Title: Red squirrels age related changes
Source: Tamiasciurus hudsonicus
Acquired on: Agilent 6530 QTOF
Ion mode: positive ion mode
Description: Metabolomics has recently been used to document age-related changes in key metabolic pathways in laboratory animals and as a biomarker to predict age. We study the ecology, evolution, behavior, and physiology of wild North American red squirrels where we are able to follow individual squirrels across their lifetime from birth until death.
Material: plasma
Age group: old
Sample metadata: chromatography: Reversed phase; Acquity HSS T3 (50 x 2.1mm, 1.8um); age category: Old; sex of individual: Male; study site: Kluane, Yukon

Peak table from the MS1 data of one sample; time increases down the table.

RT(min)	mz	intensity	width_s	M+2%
22.58	328.151	4.0e3	3	-
22.58	764.459	3.3e3	6	-
22.58	680.405	3.0e3	3	-
22.58	762.457	2.7e3	10	-
22.58	173.962	2.7e3	9	-
22.59	858.520	5.3e3	6	79
22.59	840.539	5.2e3	3	-
22.59	856.540	3.4e3	8	-
22.59	851.524	2.9e3	14	-
22.59	847.547	2.8e3	3	-
22.61	552.331	1.6e4	3	25
22.61	805.024	1.5e4	2	-
22.61	290.649	1.4e4	4	-
22.61	808.033	1.4e4	2	-
22.61	464.314	1.1e4	3	-
22.61	240.099	6.4e3	3	-
22.61	608.331	5.8e3	2	-
22.61	553.832	5.8e3	3	-
22.61	184.072	4.1e3	3	-
22.61	815.014	3.7e3	2	-
22.61	310.163	2.7e3	6	-
22.61	832.559	5.4e3	5	-
22.61	297.279	4.7e3	4	-
22.61	505.320	4.0e3	3	-
22.61	998.699	3.6e3	2	-
22.61	522.822	3.5e3	3	-
22.61	287.661	2.8e3	5	-
22.62	443.334	1.4e4	3	-
22.62	408.774	1.4e4	3	-
22.62	399.310	1.0e4	3	-
22.62	614.344	5.9e3	6	-
22.62	494.355	5.6e3	4	-
22.62	834.526	4.5e3	7	-
22.62	816.519	3.6e3	4	-
22.62	260.641	3.4e3	5	-
22.62	615.357	2.8e3	4	-
22.63	672.421	1.7e4	4	21
22.63	293.180	1.6e4	4	-
22.63	335.255	1.2e4	4	-
22.63	854.550	8.2e3	6	-
22.63	686.408	7.9e3	4	-
22.63	334.207	5.5e3	2	-
22.63	535.350	5.4e3	5	-
22.63	255.232	4.2e3	4	-
22.63	715.418	3.7e3	7	-
22.63	828.525	3.7e3	5	-
22.63	336.173	3.7e3	3	-
22.63	313.150	3.6e3	3	-
22.63	597.375	3.2e3	4	-
22.63	516.338	3.0e3	4	-
22.63	336.254	2.9e3	5	-
22.64	273.666	1.5e4	3	-
22.64	575.412	1.4e4	3	-
22.64	532.366	1.3e4	3	-
22.64	619.435	1.1e4	4	-
22.64	663.456	9.3e3	3	-
22.64	475.337	7.1e3	3	-
22.64	624.388	6.7e3	3	-
22.64	682.406	6.5e3	3	-
22.64	598.371	5.4e3	2	-
22.64	570.452	4.7e3	2	-
22.64	717.432	4.6e3	4	-
22.64	884.532	4.6e3	12	77
22.64	692.433	4.4e3	4	-
22.64	722.449	4.0e3	8	-
22.64	714.428	3.7e3	8	-
22.64	614.476	3.5e3	12	-
22.64	883.535	3.0e3	6	-
22.64	452.313	3.0e3	3	-
22.64	182.978	3.0e3	13	-
22.64	127.960	2.7e3	12	-
22.65	694.419	1.4e4	4	26
22.65	140.995	1.1e4	14	-
22.65	466.329	8.0e3	3	-
22.65	707.479	6.2e3	4	-
22.65	850.519	4.9e3	14	-
22.65	101.965	4.4e3	15	-
22.65	142.990	4.4e3	15	-
22.65	453.332	4.3e3	2	-
22.65	116.986	4.3e3	13	-
22.65	313.272	4.2e3	4	-
22.65	870.540	4.1e3	8	-
22.65	774.459	4.0e3	7	-
22.65	876.529	3.9e3	9	-
22.65	174.958	3.9e3	13	-
22.65	751.508	3.8e3	5	-
22.65	685.427	3.8e3	3	-
22.65	758.460	3.7e3	5	-
22.65	786.470	3.5e3	4	-
22.65	900.529	3.3e3	11	71
22.65	754.445	3.3e3	6	-
22.65	892.530	3.3e3	13	-
22.65	874.524	3.2e3	7	-
22.65	167.013	3.2e3	13	-
22.65	760.464	3.2e3	12	-
22.65	878.545	3.1e3	8	-
22.65	513.354	3.1e3	3	-
22.65	339.187	3.0e3	3	-
22.65	340.181	3.0e3	3	-
22.65	898.520	2.8e3	8	-
